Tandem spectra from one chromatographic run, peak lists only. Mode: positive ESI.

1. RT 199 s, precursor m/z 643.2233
79.0201 5
137.0242 5
153.0196 18
231.1331 5
271.0578 10
285.0406 17
286.0464 5
302.0411 21
317.0647 100
318.0663 14
339.0481 11
354.0491 4
365.0645 7
369.0629 6
373.1068 4
395.1296 5
413.1425 7
431.1514 10
449.1578 5
455.1532 4
469.1678 4
487.1776 6
491.1624 4
497.1599 9
515.1761 6
533.1852 68
534.1849 15
547.1946 10

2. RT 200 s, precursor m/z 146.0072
72.9361 56
76.9960 20
77.9865 18
86.0015 38
86.9931 25
87.9057 9
90.9458 23
95.0082 100
95.0699 20
96.0016 26
100.0052 6
104.0143 98
108.9585 29
116.9801 17
117.0045 14
117.9152 25
125.0053 16
126.9374 11
130.0409 17
132.9255 13
133.9615 11
134.9184 18
134.9748 14
135.9205 8
135.9401 13
136.9354 14
137.9326 13

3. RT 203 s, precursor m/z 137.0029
75.9989 4
76.9974 11
77.9871 18
78.9853 5
86.0024 11
86.9925 85
87.9277 6
95.0085 100
95.9985 88
99.0049 10
104.0156 33
116.0043 7
125.0102 13

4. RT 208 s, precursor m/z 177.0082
76.9972 7
86.0023 19
86.9910 13
95.0096 100
96.0026 28
97.0053 9
104.0149 37
105.0132 16
108.9951 5
116.0066 27
117.0051 10
125.0099 8
126.0105 8
147.0071 8

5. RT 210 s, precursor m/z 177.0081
77.0012 5
86.0025 35
87.0003 9
91.0530 6
95.0091 100
96.0058 31
97.0031 17
104.0126 29
105.0123 11
108.9960 6
116.0060 12
117.0038 16
117.9988 6
125.0120 6
126.0086 8
146.0076 4
147.0060 7

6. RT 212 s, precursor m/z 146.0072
70.9549 15
71.9557 16
77.9861 63
86.0052 61
86.9920 88
87.8994 31
88.9143 15
88.9600 21
90.9474 38
95.0105 100
96.0014 85
104.0135 50
106.9271 18
106.9768 32
108.0125 28
108.1336 14
108.9538 23
115.9846 17
116.0044 43
118.9625 22
119.9733 26
124.9896 17
125.9839 30
134.9204 43
142.9495 15

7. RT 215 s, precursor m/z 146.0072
70.0639 15
70.9536 16
77.9892 16
86.0030 28
86.9679 13
86.9904 12
88.9637 15
89.9750 10
90.9489 12
95.0099 100
95.9988 25
97.9914 14
100.9408 13
104.0139 33
105.0124 10
105.0274 31
107.9216 8
107.9498 13
116.0055 22
117.0002 24
120.9601 7
126.9697 16
134.9196 28
135.9238 9
136.9163 12
136.9601 8
140.9242 16
143.9216 11

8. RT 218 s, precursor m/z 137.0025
74.9769 4
77.9875 15
79.0199 8
86.0035 17
86.9928 100
87.9283 7
87.9990 6
95.0096 92
95.9981 60
97.0016 14
101.9996 5
104.0148 56
116.0065 10
125.0121 8

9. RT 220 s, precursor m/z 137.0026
73.9826 6
77.9874 25
86.0021 43
86.9925 92
87.0566 7
87.1125 6
87.9968 24
95.0091 100
95.9988 63
97.0065 10
104.0142 57
105.0130 8
107.9900 12
108.0099 4
108.9911 7
116.0050 9
118.9434 6
125.0105 20

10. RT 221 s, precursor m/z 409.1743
78.0404 6
115.0077 6
131.0016 8
138.0932 7
141.0236 6
159.9557 7
170.9576 6
174.0777 7
203.0598 12
229.9599 7
233.1635 7
237.0510 9
243.0657 14
247.1698 6
260.9723 6
263.1664 6
280.0918 7
281.1109 10
283.0539 6
290.1301 8
305.1432 6
331.1391 10
331.2367 8
349.1681 100
350.1682 12
367.1675 13
369.1597 10
375.2762 10

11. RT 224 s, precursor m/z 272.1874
73.0292 18
74.9305 31
82.0303 12
92.9434 11
98.9869 14
100.0393 100
118.0447 11
118.9255 10
123.0059 9
125.0024 14
129.0721 8
142.0545 20
150.9780 9
153.9435 11
154.0216 20
158.9437 11
160.0577 19
165.9600 15
170.9573 15
183.9728 17
185.0091 28
188.9657 9
194.9903 23
195.1018 17
212.8339 8
213.0066 11
215.8963 8
237.0881 9

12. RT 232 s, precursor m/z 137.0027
76.9978 13
77.9879 9
86.0023 15
86.9924 43
95.0086 100
96.0024 62
97.0045 8
104.0134 43
116.0056 5
119.8455 4

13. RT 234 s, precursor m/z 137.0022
74.0121 7
76.9969 14
77.9866 32
85.9223 12
86.0020 57
86.9704 6
86.9920 57
87.9262 4
94.9873 5
95.0098 100
95.9994 69
96.9936 18
99.0283 7
104.0144 72
108.0115 32
116.0084 12
118.0025 8
120.9604 5

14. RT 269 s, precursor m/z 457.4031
109.1036 5
128.0726 19
145.0972 5
146.0813 7
240.1948 13
240.2329 100
241.2331 12
309.2518 4
327.2646 6
345.2763 7
457.4019 41

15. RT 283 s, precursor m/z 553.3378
79.0201 41
119.0501 11
147.1202 6
163.1119 20
175.1120 100
176.1134 8
213.0921 26
269.1541 62
270.1570 12
325.2167 71
326.2205 14

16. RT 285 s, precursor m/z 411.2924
81.0659 7
91.0544 4
95.0819 4
97.0651 7
117.0718 4
131.0860 23
132.0919 4
133.1000 4
143.0851 5
145.1019 5
147.0801 4
157.1034 9
161.1009 5
163.1102 4
169.0983 4
173.0956 4
173.1350 4
175.1118 10
197.1314 4
239.1402 4
251.1787 4
253.1947 6
267.1751 15
269.1910 5
285.1802 5
297.2213 7
393.2830 6
411.2913 100

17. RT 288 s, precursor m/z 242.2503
70.0642 7
110.9550 15
133.9740 4
163.1390 5
167.0577 9
170.0845 9
200.9389 7
221.9025 16
224.2387 50
226.8974 7
242.2496 100

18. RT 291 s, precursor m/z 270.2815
85.1028 5
105.0675 8
131.0835 7
137.9565 7
141.9188 9
144.0870 12
147.1169 6
149.0717 7
152.9649 8
159.1163 11
167.0792 7
168.1705 6
186.1405 5
189.1597 4
227.1657 7
270.2784 100

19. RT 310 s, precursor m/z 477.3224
149.0363 2
171.9644 2
200.0685 2
232.0583 3
237.8933 2
251.0506 2
264.8593 2
271.0645 1
276.1594 4
302.8131 2
310.3621 3
362.8306 2
365.1921 20
366.2049 2
415.3557 2
417.2792 2
437.0276 4
445.2069 1
477.3179 100

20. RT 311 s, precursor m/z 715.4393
119.0496 4
163.1134 6
175.1126 100
176.1152 9
213.0901 12
225.0911 6
269.1531 58
270.1589 11
281.1553 25
325.2173 99
326.2202 15
337.2154 29
338.2192 6
375.1952 12
431.2591 23
487.3218 34
488.3253 9

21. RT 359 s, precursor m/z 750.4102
693.3509 14
694.3565 6
695.3506 7
709.3834 100
710.3855 36
711.3850 29

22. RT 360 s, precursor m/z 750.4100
331.1452 4
693.3514 14
694.3534 5
695.3517 4
709.3830 100
710.3859 35
711.3811 33

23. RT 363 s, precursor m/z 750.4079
693.3539 11
694.3568 5
695.3533 4
709.3834 100
710.3862 35
711.3826 31

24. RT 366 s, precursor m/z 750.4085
331.1468 4
387.2087 6
693.3506 13
694.3570 8
695.3510 7
709.3829 100
710.3854 37
711.3835 32

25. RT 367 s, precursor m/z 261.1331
92.9502 4
101.9747 5
107.9686 3
110.9572 4
120.9275 3
122.9203 5
123.1177 6
123.9255 5
130.9861 4
147.0414 4
161.0553 5
164.1101 3
170.9972 18
172.9594 4
182.9445 3
184.0423 6
189.0062 4
190.0130 6
192.8677 3
192.9648 4
194.0121 10
195.0134 4
215.8871 3
228.8939 3
231.1446 3
232.0492 3
256.8874 4
261.1318 100

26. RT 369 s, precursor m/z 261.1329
74.9421 5
79.0179 6
92.9461 8
107.0490 4
116.9717 3
119.0471 3
119.0896 3
122.9214 3
123.0442 3
131.0756 5
133.1007 4
152.8654 3
152.9797 4
154.9493 3
161.1064 3
164.1458 4
168.9371 3
170.9956 12
176.0006 3
180.9925 3
190.9874 4
220.8665 3
227.0653 5
228.8953 7
229.8890 3
245.1127 5
251.9061 5
261.1341 100

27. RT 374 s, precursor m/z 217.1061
77.0378 7
80.9431 11
82.9409 8
112.9140 14
116.9675 6
133.9288 11
135.0824 7
170.9615 6
217.1067 100

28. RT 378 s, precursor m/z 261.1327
91.0544 4
92.9332 4
92.9485 11
95.9521 4
109.0667 5
124.9363 6
125.0061 5
128.0608 8
131.0517 3
134.0655 4
136.0773 3
156.9625 5
161.0902 3
170.9984 18
171.0756 4
174.9761 3
176.0024 15
187.9343 4
192.1014 4
194.0133 9
203.0509 4
203.8927 8
207.1280 4
215.8938 3
230.8849 6
232.1255 4
238.0064 4
261.1317 100

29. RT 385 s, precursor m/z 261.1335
105.0720 3
107.0499 3
118.9691 4
121.0626 4
123.0394 6
124.9616 3
137.0574 3
139.9277 4
142.9455 3
148.9581 2
149.0487 3
154.9465 6
154.9762 7
155.0914 3
159.0817 4
160.9238 2
170.9930 19
174.1052 4
189.0092 2
190.0557 3
199.1027 4
202.9723 3
210.8857 8
215.0279 3
228.0548 3
228.8888 5
238.0059 3
261.1319 100

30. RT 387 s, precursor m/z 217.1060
80.9479 7
94.9009 4
105.0463 15
131.0095 5
149.0221 11
153.9359 6
212.9231 4
217.1051 100

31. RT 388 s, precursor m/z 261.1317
74.9385 7
91.0511 3
107.0492 17
118.0752 3
124.9355 2
148.0733 3
153.9873 3
170.9994 8
172.9920 5
173.1002 3
184.9389 2
189.0932 5
192.8738 6
192.9026 2
203.0674 2
206.1105 2
220.1307 3
227.0600 4
228.9018 1
233.8979 5
238.0080 3
238.8817 5
243.8957 3
259.0993 5
261.1306 100

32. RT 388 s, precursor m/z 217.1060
80.9446 18
90.9790 6
107.0642 12
110.9129 5
121.9455 12
148.0193 10
182.9507 7
204.0078 5
217.1026 100

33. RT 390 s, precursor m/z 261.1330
74.9378 3
79.0198 4
91.0447 7
91.0589 6
93.9556 4
116.9683 3
121.0658 5
123.0425 4
128.0594 4
131.0470 3
133.0670 4
133.9736 7
152.9796 3
154.9497 8
165.0963 3
170.9630 7
170.9962 17
172.9630 5
174.0701 3
184.9386 3
193.0464 4
198.9661 5
201.1177 3
210.8807 3
225.1111 5
228.8911 10
230.8774 4
261.1301 100

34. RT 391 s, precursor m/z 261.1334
92.9358 3
105.0707 3
107.0501 3
109.0654 3
116.9741 3
120.9243 2
124.9370 7
125.9362 3
128.0649 3
133.8989 6
137.0582 4
145.0203 2
146.0724 3
149.1031 2
152.9849 3
154.9791 6
156.9538 3
161.0886 6
162.0919 2
170.9972 17
189.0100 3
190.9909 3
210.8864 11
220.8688 4
233.8957 4
251.9115 2
256.8972 4
261.1328 100

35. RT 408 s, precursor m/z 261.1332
80.9476 4
92.9491 4
93.0575 3
105.0227 4
107.0489 2
107.0853 2
116.9722 3
122.0555 3
125.0454 6
128.0545 5
135.0792 3
146.0488 3
152.9774 4
153.9602 3
154.9444 2
161.1017 6
164.1070 5
170.9966 11
178.0041 2
179.1123 2
189.0894 2
199.9158 4
204.1064 2
212.0186 3
233.8976 3
245.9636 3
246.9021 3
261.1321 100

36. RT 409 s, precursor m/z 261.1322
79.0520 4
93.9544 5
105.0708 3
107.0516 4
109.0649 3
116.9726 3
119.0551 4
121.0675 4
122.9431 3
124.0882 3
124.9332 3
131.0468 4
152.9880 5
162.9760 4
165.9533 4
171.0000 2
172.9578 9
174.9741 2
180.9995 3
187.1118 3
194.0121 5
199.1532 2
203.0650 2
220.8660 2
230.8566 4
245.1489 4
261.1298 100

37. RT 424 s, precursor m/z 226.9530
79.0206 13
90.9770 100
118.9686 10
133.0615 12
134.9750 9
144.9310 8
145.9564 11
158.9657 40
162.9706 11

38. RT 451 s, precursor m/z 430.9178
90.9770 79
158.9641 100
210.0832 4
226.9509 68
262.9888 6

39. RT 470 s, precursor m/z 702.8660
90.9759 73
158.9641 70
226.9522 100
362.9255 26
430.9155 24
498.9052 6

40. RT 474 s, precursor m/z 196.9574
70.9291 7
72.9309 15
79.0226 15
87.9059 11
90.9468 6
92.0601 8
95.0152 13
97.0090 9
119.9272 5
132.9619 12
134.9569 100
137.9735 12
143.9677 10
150.9604 8
151.9577 7
152.9684 36
153.0011 16
155.9558 9
163.8861 8
168.9366 9
168.9658 17
172.9747 7
186.8935 5
196.9570 12

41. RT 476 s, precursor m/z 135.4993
71.9169 9
72.9322 21
73.9388 5
77.9885 22
86.0053 7
86.9927 100
87.9051 20
88.9130 7
90.9500 32
95.0100 69
95.1218 6
95.9985 71
97.0064 8
100.9433 6
102.9316 4
104.0144 50
104.9341 5
108.0085 7
108.9592 27
116.9116 5
118.0159 5
118.9471 6
120.9408 23
131.9762 12

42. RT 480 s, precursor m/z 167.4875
71.9274 8
72.9363 21
78.0115 12
79.0198 28
88.9668 6
90.9476 14
100.0008 31
101.0035 12
101.9982 37
108.0184 16
108.9597 13
109.0065 14
111.0027 13
116.9084 17
119.9332 13
120.9409 12
120.9811 8
123.9918 20
134.9209 47
134.9561 100
135.9283 6
137.9459 8
138.0208 7
138.9514 8
150.9515 33
152.9314 22
152.9685 53
155.9552 6

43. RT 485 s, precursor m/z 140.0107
71.9759 11
78.9939 29
80.9913 14
86.9932 8
87.9897 6
90.9464 4
93.9526 4
95.0091 7
97.0071 100
99.0041 58
101.9915 10
104.9591 8
105.9654 5
108.9695 5
110.0090 28
117.0141 8
122.9374 4
124.9660 28
125.0024 9
125.9740 7
126.9715 5
131.9919 8
135.9434 5
136.9270 4
137.8546 6
140.0132 7

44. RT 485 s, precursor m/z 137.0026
77.9872 15
86.0032 25
86.9922 56
95.0092 100
95.9992 56
97.0022 11
104.0139 43
116.0054 14
125.0102 5

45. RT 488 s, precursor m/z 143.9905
70.9417 41
71.9114 14
72.9357 44
87.9023 5
88.9037 17
88.9533 49
88.9675 29
90.9470 86
91.9479 10
95.0089 9
100.9443 10
101.9040 6
102.9470 25
103.9204 11
106.9289 5
107.9502 17
108.9606 48
114.9779 11
116.9093 29
122.9244 16
122.9920 19
123.9926 64
130.9344 12
132.9250 65
134.9198 100
136.9377 10
136.9839 14
141.9216 7

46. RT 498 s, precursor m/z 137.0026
76.9968 13
77.9872 40
83.0672 5
86.0028 60
86.9915 100
87.9914 15
88.9235 5
88.9459 5
95.0099 74
95.9967 68
97.0067 12
100.9900 10
104.0134 51
105.0111 5
109.9840 9
116.0061 6
118.9946 6
120.9659 4

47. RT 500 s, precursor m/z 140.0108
78.9980 99
79.0166 25
80.9919 54
87.9911 28
88.9940 16
90.9903 82
92.8988 17
96.0691 24
96.9942 20
97.0092 100
98.9663 21
99.0037 53
101.0102 32
102.9515 24
105.9675 15
106.9568 43
108.9697 25
110.0112 25
117.0035 35
118.9920 16
120.0225 33
122.9726 19
124.9658 74
125.9566 34
125.9759 19
126.0519 36
127.9877 32
134.9628 24

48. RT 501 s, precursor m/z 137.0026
76.9966 5
77.9889 29
78.9877 5
79.0202 4
80.0110 8
85.8686 5
86.0031 24
86.0618 9
86.9923 99
87.0687 6
88.9918 7
90.9489 4
95.0087 100
95.9736 8
95.9980 76
96.0891 6
97.0027 6
104.0145 40
107.0016 17
116.0083 29
116.1005 4
120.9651 4

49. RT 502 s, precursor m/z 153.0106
72.9362 11
78.9953 42
79.0195 24
87.9087 12
88.9912 9
90.9468 21
90.9779 10
97.0083 100
100.0061 6
100.0734 5
101.0147 15
104.9631 8
104.9934 14
106.9729 7
108.9592 21
108.9870 14
109.0106 10
109.9666 5
110.0199 27
118.0174 8
122.9695 6
123.0065 19
123.9770 6
138.9500 6
140.9812 31
141.0179 28
141.9932 15
150.9561 6

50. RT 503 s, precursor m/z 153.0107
72.9354 10
78.9970 30
79.0195 18
87.9045 7
88.9926 8
90.9494 20
90.9807 6
97.0081 100
100.0055 5
101.0136 11
104.9916 8
108.9595 8
110.0196 22
114.0051 7
118.0151 9
122.9699 6
123.0077 12
127.9715 4
139.0031 14
140.9812 21
141.0152 19
141.9888 13

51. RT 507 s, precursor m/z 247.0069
90.9006 6
97.0088 5
108.9154 6
125.0014 29
125.9754 6
135.0850 5
140.9983 11
142.9819 5
143.0120 39
143.9849 23
153.8962 14
159.0072 100
168.9185 18
168.9941 40
171.9076 24
171.9767 9
186.9275 35
187.0013 73
189.9157 10

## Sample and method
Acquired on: Maxis II HD Bruker q-TOF
Run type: standard
Data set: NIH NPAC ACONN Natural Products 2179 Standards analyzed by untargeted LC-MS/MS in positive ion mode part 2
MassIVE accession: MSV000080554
